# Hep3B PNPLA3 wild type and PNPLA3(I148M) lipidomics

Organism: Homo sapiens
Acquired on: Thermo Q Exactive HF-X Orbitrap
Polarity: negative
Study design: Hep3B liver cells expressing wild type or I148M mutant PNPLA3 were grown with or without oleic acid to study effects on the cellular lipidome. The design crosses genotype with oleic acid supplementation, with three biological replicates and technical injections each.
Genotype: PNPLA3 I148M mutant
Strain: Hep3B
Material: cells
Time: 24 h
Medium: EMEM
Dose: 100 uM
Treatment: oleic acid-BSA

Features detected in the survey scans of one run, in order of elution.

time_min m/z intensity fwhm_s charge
0.89 588.8972 4.5e4 10 -
0.89 294.9530 3.5e4 6 -
0.91 226.9655 6.2e4 13 -
0.91 213.0552 4.2e4 11 -
0.92 216.8791 5.1e4 11 -
0.92 218.8775 4.1e4 8 -
0.92 262.9001 3.7e4 5 -
0.92 331.1328 3.7e4 5 -
0.92 260.9030 3.5e4 6 -
0.94 222.8777 1.2e5 9 -
0.94 333.1130 7.3e4 9 -
0.94 220.8770 7.1e4 10 -
0.94 219.8782 7.0e4 11 -
0.94 238.0716 4.9e4 6 -
0.94 351.1236 4.6e4 6 -
0.94 224.8798 4.5e4 10 -
0.94 221.8784 4.1e4 15 -
0.94 219.0485 4.1e4 8 -
0.94 239.0921 3.9e4 7 -
0.96 447.1340 2.2e5 6 1
0.96 227.0709 2.2e5 7 1
0.96 411.1599 1.8e5 10 1
0.96 517.2017 8.8e4 8 1
0.96 305.0815 5.0e4 4 -
0.96 922.4806 3.9e4 11 1
0.97 305.1182 3.2e5 9 1
0.97 242.1758 1.8e5 8 1
0.97 211.0971 8.8e4 9 1
0.97 543.0729 6.7e4 8 -
0.97 419.1111 5.7e4 11 -
0.97 623.2434 4.6e4 8 1
0.97 525.1528 3.8e4 11 -
0.99 285.0767 1.2e5 8 1
0.99 266.9888 3.6e4 8 -
1.02 295.1549 1.1e5 9 1
1.02 221.0814 3.6e4 10 -
1.07 433.1401 1.0e5 7 1
1.10 258.0771 4.6e4 9 -
1.11 423.1635 9.5e4 8 1
1.11 212.8813 9.0e4 12 -
1.13 210.8835 1.2e5 12 -
1.13 401.1788 4.2e4 8 1
1.13 224.8030 3.8e4 14 -
1.14 376.0675 5.8e4 15 -
1.14 235.1700 3.5e4 10 -
1.16 297.1527 2.9e5 6 1
1.16 239.1285 2.2e5 8 1
1.16 239.0669 4.2e4 6 -
1.16 499.1715 3.6e4 10 -
1.17 236.1051 6.9e4 10 -
1.17 221.1543 5.3e4 9 -
1.19 356.0751 1.1e5 9 1
1.19 304.9139 3.5e4 102 -
1.21 236.1414 4.3e4 10 -
1.24 387.2863 1.7e5 9 1
1.25 241.1442 3.6e4 10 -
1.27 308.0749 7.4e4 8 1
1.29 278.1397 3.9e4 11 -
1.29 243.1599 3.8e4 11 -
1.33 293.1394 9.4e4 12 -
1.35 353.2002 3.0e5 8 1
1.35 433.1401 7.3e4 6 -
1.38 389.1588 3.6e4 11 -
1.40 397.2262 1.4e5 8 1
1.41 280.1553 7.0e4 11 1
1.41 441.2524 6.5e4 11 1
1.43 388.1553 1.2e5 12 -
1.43 502.1483 6.3e4 12 -
1.46 293.1792 2.9e5 9 -
1.46 233.1543 5.6e4 9 1
1.57 619.2887 6.0e4 5 1
1.60 555.2724 1.5e5 7 1
1.60 315.2537 6.2e4 15 -
1.62 415.3175 6.0e4 8 1
1.64 221.1543 4.3e4 10 1
1.70 397.2262 2.2e5 7 1
1.73 441.2525 1.1e5 7 1
1.75 391.2852 1.1e5 8 1
1.75 512.2990 7.3e4 10 1
1.75 437.2904 3.6e4 7 -
1.78 485.2788 6.5e4 6 1
1.78 612.3305 6.1e4 11 1
1.81 524.2779 2.7e5 7 1
1.81 339.1996 1.9e5 23 -
1.86 250.1445 1.1e5 10 1
1.88 588.3304 1.1e5 14 1
1.88 478.2937 3.8e4 11 1
1.91 538.3147 2.9e5 12 1
1.94 552.2730 5.2e4 7 1
1.94 450.2624 4.0e4 15 1
1.97 476.2780 4.3e4 7 1
2.02 526.2934 3.5e4 7 1
2.03 597.3045 6.9e4 6 1
2.06 564.3303 5.8e4 20 1
2.06 528.2728 4.0e4 7 1
2.08 526.3146 1.2e5 9 1
2.08 483.2727 4.1e4 8 1
2.13 378.1532 4.9e4 17 -
2.14 337.2053 2.9e5 7 1
2.14 264.1604 1.6e5 18 1
2.19 597.3045 7.5e4 6 1
2.30 340.2031 3.7e4 17 -
2.31 590.3462 5.4e4 9 1
2.36 381.2315 1.8e5 7 1
2.42 699.3810 4.4e4 8 -
2.46 473.2822 2.5e5 7 1
2.47 425.2575 1.2e5 8 1
2.53 446.9054 4.3e4 65 -
2.53 670.2883 4.1e4 7 -
2.56 608.3179 1.3e5 10 1
2.56 469.2837 8.0e4 6 -
2.56 210.9686 6.2e4 116 -
2.58 300.0963 2.1e5 178 -
2.58 676.3052 5.9e4 11 -
2.58 222.8777 3.9e4 57 -
2.58 233.9303 3.9e4 95 -
2.60 314.1120 7.4e4 177 -
2.60 255.2328 4.0e4 16 -
2.60 478.2736 3.9e4 6 -
2.61 513.3097 4.3e4 6 -
2.61 744.2934 4.1e4 7 -
2.61 230.9555 3.5e4 12 -
2.63 262.0746 5.2e4 17 -
2.63 207.0881 4.4e4 30 -
2.63 203.0596 4.4e4 22 -
2.64 321.2101 2.0e5 6 1
2.64 515.2622 1.1e5 12 1
2.64 447.2750 5.5e4 6 -
2.64 207.9306 4.5e4 37 -
2.64 387.1028 4.4e4 24 -
2.64 280.0548 3.7e4 23 -
2.66 344.9789 4.0e4 12 -
2.67 275.0762 9.0e4 37 -
2.67 229.1441 3.5e4 10 -
2.69 329.0323 1.2e5 37 -
2.69 269.2121 5.7e4 20 -
2.70 641.3774 2.4e5 10 1
2.70 1101.7815 6.9e4 7 -
2.70 423.2749 6.4e4 14 -
2.70 401.0824 5.8e4 16 -
2.70 573.1372 5.5e4 12 -
2.72 299.9188 1.5e5 19 -
2.72 634.3334 7.4e4 11 -
2.72 574.4202 5.6e4 11 -
2.72 359.0706 5.5e4 17 -
2.72 302.8304 4.5e4 18 -
2.72 291.0333 4.3e4 8 -
2.72 256.9549 3.9e4 32 -
2.72 297.0589 3.9e4 37 -
2.73 506.3246 3.4e5 13 1
2.73 512.3624 1.0e5 9 -
2.73 709.3648 7.2e4 15 -
2.73 703.3484 5.3e4 6 -
2.73 265.1477 4.6e4 11 -
2.73 407.1684 3.8e4 9 -
2.75 214.4054 1.1e5 16 -
2.75 441.2466 7.0e4 14 -
2.75 288.2924 6.4e4 10 -
2.75 212.9643 5.2e4 27 -
2.75 430.0687 4.0e4 17 -
2.75 281.2485 4.0e4 6 -
2.76 232.9862 1.9e5 26 -
2.76 553.3248 1.4e5 7 -
2.76 348.9538 5.2e4 20 -
2.78 271.0158 1.9e5 25 -
2.80 384.9350 9.2e4 28 -
2.80 546.2805 6.2e4 7 -
2.81 491.2622 1.7e5 13 1
2.84 413.2460 4.2e4 13 -
2.92 301.2171 5.5e4 10 -
2.92 271.2278 4.7e4 32 -
3.02 524.3356 1.4e5 12 1
3.10 436.2830 1.2e5 7 1
3.11 599.3202 2.1e5 7 1
3.16 526.3514 9.7e4 12 1
3.18 438.2988 4.3e4 8 1
3.19 494.3250 3.5e4 13 1
3.21 554.3460 3.3e5 12 1
3.22 271.2279 9.3e4 8 1
3.22 365.2365 6.5e4 7 1
3.24 466.2936 9.5e4 7 1
3.24 462.2988 3.6e4 10 1
3.48 327.2328 8.1e4 13 1
3.49 297.2433 4.9e4 22 1
3.56 409.2626 5.3e4 6 1
3.64 570.3678 5.2e4 12 -
3.69 694.4299 8.6e4 29 -
3.69 353.1426 4.8e4 12 1
3.75 348.9538 4.9e4 37 -
3.76 253.2170 6.2e4 12 -
3.78 303.2328 1.7e5 10 1
3.79 443.2623 6.4e4 15 -
3.81 375.2751 4.2e4 15 1
3.89 344.9788 5.2e4 22 -
3.94 633.3967 3.9e4 21 -
3.96 636.3491 2.0e5 12 -
3.96 271.0158 1.8e5 35 -
3.96 299.9188 7.1e4 15 -
3.98 698.3193 5.0e4 9 -
3.98 568.6088 4.9e4 10 -
3.99 720.4459 1.1e5 23 1
3.99 704.3365 5.8e4 9 1
3.99 207.0881 4.6e4 16 -
3.99 294.1792 3.7e4 7 -
4.01 214.4065 8.5e4 15 -
4.01 264.9341 6.2e4 15 -
4.01 772.3235 5.4e4 10 -
4.01 568.1150 3.8e4 10 -
4.01 221.1541 3.7e4 10 -
4.02 469.2777 3.3e5 15 1
4.02 329.2483 5.6e4 5 -
4.02 280.9826 3.5e4 13 -
4.04 293.1756 1.4e5 19 -
4.04 429.2824 9.2e4 5 1
4.04 455.2820 8.4e4 7 -
4.04 391.2618 7.8e4 14 -
4.04 637.3523 7.6e4 12 -
4.04 283.2643 5.7e4 10 -
4.04 473.2821 5.0e4 10 -
4.04 719.5634 3.5e4 5 -
4.05 232.9862 3.4e5 28 -
4.05 384.9350 1.8e5 29 -
4.05 548.2965 1.2e5 6 1
4.05 279.2328 5.7e4 9 -
4.05 520.9099 5.4e4 12 -
4.05 513.2848 4.8e4 15 -
4.05 407.1684 4.3e4 9 -
4.05 616.2835 3.7e4 8 -
4.07 632.3928 6.5e4 21 -
4.07 368.9612 6.3e4 28 -
4.30 828.4057 4.7e4 16 1
4.73 552.3670 4.7e4 19 1
4.80 464.3142 1.8e5 8 1
4.92 554.3825 5.1e4 16 1
4.92 299.2589 4.7e4 9 1
4.94 582.3774 9.8e4 13 1
4.94 222.8777 4.3e4 76 -
4.94 466.3300 3.5e4 10 1
5.14 635.4166 8.5e4 8 1
5.26 355.1581 9.7e4 12 -
5.26 400.1555 4.5e4 12 -
5.27 255.2327 1.5e5 7 1
5.27 344.9788 4.8e4 25 -
5.29 371.1528 3.7e4 7 -
5.32 239.0921 6.2e4 16 -
5.34 791.6133 5.0e4 19 -
5.34 407.1684 4.9e4 18 -
5.34 280.9829 4.5e4 18 -
5.34 243.1599 4.0e4 7 -
5.35 829.5920 8.7e4 15 -
5.35 758.5875 8.5e4 18 1
5.35 385.9384 5.7e4 17 -
5.35 333.0950 5.0e4 18 -
5.35 767.6250 4.8e4 9 -
5.35 215.1284 3.9e4 23 -
5.37 743.5946 1.8e5 14 -
5.37 368.9612 9.2e4 21 -
5.37 474.2858 6.5e4 15 -
5.37 556.8809 5.4e4 14 -
5.37 534.8871 4.7e4 14 -
5.37 602.8751 4.1e4 17 -
5.37 285.2070 3.6e4 22 -
5.38 811.5819 2.4e5 18 1
5.38 462.8794 6.2e4 14 -
5.38 482.3355 5.6e4 13 -
5.38 262.0746 4.5e4 10 -
5.38 319.1156 4.4e4 8 -
5.38 227.0920 4.1e4 17 -
5.40 210.8835 8.0e4 19 -
5.40 766.6208 7.4e4 14 -
5.40 492.8989 6.7e4 14 -
5.40 227.9813 4.1e4 18 -
5.41 271.0158 2.9e5 18 -
5.41 248.9723 2.1e5 6 -
5.41 221.1543 8.4e4 16 -
5.41 328.2573 8.1e4 8 -
5.41 250.9644 6.3e4 15 -
5.41 265.1477 5.6e4 12 -
5.41 400.9090 5.0e4 17 -
5.41 248.8878 4.8e4 12 -
5.41 207.9305 4.2e4 15 -
5.41 297.1617 4.2e4 16 -
5.41 277.1444 3.8e4 9 -
5.41 686.8384 3.5e4 15 -
5.43 212.9786 3.3e5 28 -
5.43 861.5919 2.3e5 15 1
5.43 207.0882 7.9e4 18 -
5.43 427.1739 5.0e4 11 -
5.43 231.9852 4.1e4 15 -
5.43 280.9665 3.8e4 16 -
5.44 316.9475 3.0e5 14 -
5.44 293.1757 2.5e5 16 1
5.44 563.5041 2.1e5 7 1
5.44 264.9342 2.0e5 13 -
5.44 304.9138 1.5e5 15 -
5.44 582.8801 1.3e5 15 -
5.44 440.8884 1.2e5 13 -
5.44 294.9500 1.1e5 15 -
5.44 585.4857 7.4e4 7 -
5.44 236.1050 5.9e4 15 -
5.44 486.9960 5.8e4 12 -
5.44 830.5949 5.8e4 16 -
5.44 466.8992 5.0e4 10 -
5.44 211.0970 4.8e4 13 -
5.44 598.8544 4.7e4 16 -
5.44 302.8294 4.6e4 18 -
5.44 624.8679 4.5e4 15 -
5.44 604.8714 4.5e4 7 -
5.44 311.2226 3.6e4 30 -
5.44 827.5172 3.6e4 11 -
5.46 742.6317 3.4e5 16 1
5.46 378.9181 2.5e5 14 -
5.46 446.9054 2.0e5 15 -
5.46 839.6186 2.0e5 17 1
5.46 242.9431 1.9e5 17 -
5.46 481.3319 1.9e5 14 -
5.46 514.8927 1.8e5 12 -
5.46 744.5979 1.1e5 13 -
5.46 417.2233 1.0e5 11 -
5.46 299.9189 9.0e4 16 -
5.46 300.9746 8.3e4 17 -
5.46 288.9363 7.9e4 8 -
5.46 312.1719 7.7e4 12 -
5.46 662.4220 7.3e4 6 -
5.46 637.4318 7.1e4 5 -
5.46 482.8767 6.4e4 13 -
5.46 663.4254 6.2e4 5 -
5.46 550.8633 6.1e4 14 -
5.46 424.9112 6.0e4 9 -
5.46 242.9943 5.8e4 11 -
5.46 566.9049 5.7e4 16 -
5.46 498.9177 5.7e4 15 -
5.46 527.3375 5.4e4 8 -
5.46 981.8594 5.3e4 10 -
5.46 618.8512 5.3e4 15 -
5.46 723.6264 4.9e4 12 -
5.46 533.1433 4.8e4 13 -
5.46 560.8869 4.8e4 15 -
5.46 517.1477 4.4e4 9 -
5.46 204.9700 3.7e4 17 -
5.46 340.2030 3.6e4 10 -
5.48 310.9309 1.8e5 14 -
5.48 473.2822 1.8e5 15 -
5.48 357.2797 1.8e5 5 -
5.48 349.2358 1.4e5 11 -
5.48 715.6126 1.2e5 17 1
5.48 426.1712 1.2e5 15 -
5.48 508.8755 1.1e5 13 -
5.48 214.4064 1.1e5 11 -
5.48 520.9096 1.1e5 18 -
5.48 530.8665 8.2e4 11 -
5.48 430.9294 8.1e4 9 -
5.48 362.9418 8.1e4 14 -
5.48 588.8972 8.0e4 12 -
5.48 372.9012 7.8e4 14 -
5.48 212.8813 5.8e4 27 -
5.48 329.2331 5.6e4 18 -
5.48 229.1441 5.1e4 16 -
5.48 348.9538 5.1e4 29 -
5.48 394.8915 5.0e4 16 -
5.48 644.8508 4.3e4 17 -
5.48 298.9570 4.3e4 14 -
5.48 436.9485 4.1e4 8 -
5.48 356.9237 4.1e4 16 -
5.48 411.2062 3.9e4 12 -
5.48 536.8839 3.8e4 16 -
5.49 452.9224 1.4e5 14 -
5.49 576.8632 8.7e4 14 -
5.49 313.2383 7.1e4 17 -
5.49 760.5860 6.4e4 12 -
5.49 409.3109 6.4e4 17 -
5.49 650.8682 6.4e4 9 -
5.49 271.2278 4.3e4 12 -
5.49 779.5303 3.5e4 21 -
5.94 533.2917 3.9e4 6 1
5.96 314.1121 6.7e4 81 -
5.97 300.0963 1.8e5 112 -
5.97 622.4088 7.7e4 14 1
6.04 534.3563 2.7e5 8 1
6.05 596.3932 8.6e4 13 1
6.07 804.5764 3.7e4 6 -
6.10 508.3406 9.4e4 7 1
6.14 760.5850 3.8e4 28 -
6.17 736.5851 9.2e4 24 1
6.20 859.5873 2.2e5 18 1
6.20 742.6319 1.4e5 30 -
6.22 811.5818 8.9e4 16 1
6.22 727.6479 4.1e4 18 -
6.23 715.6130 6.3e4 20 1
6.23 743.5946 5.2e4 18 -
6.25 446.3763 7.1e4 11 1
6.25 743.6353 5.6e4 19 1
6.27 348.9539 4.7e4 18 -
6.28 839.6186 6.2e4 17 1
6.45 353.3061 4.8e4 5 -
6.50 299.9189 2.8e5 4 -
6.50 222.8778 2.1e5 4 -
6.50 249.9778 1.9e5 7 -
6.50 220.8771 1.4e5 4 -
6.50 232.9305 1.3e5 4 -
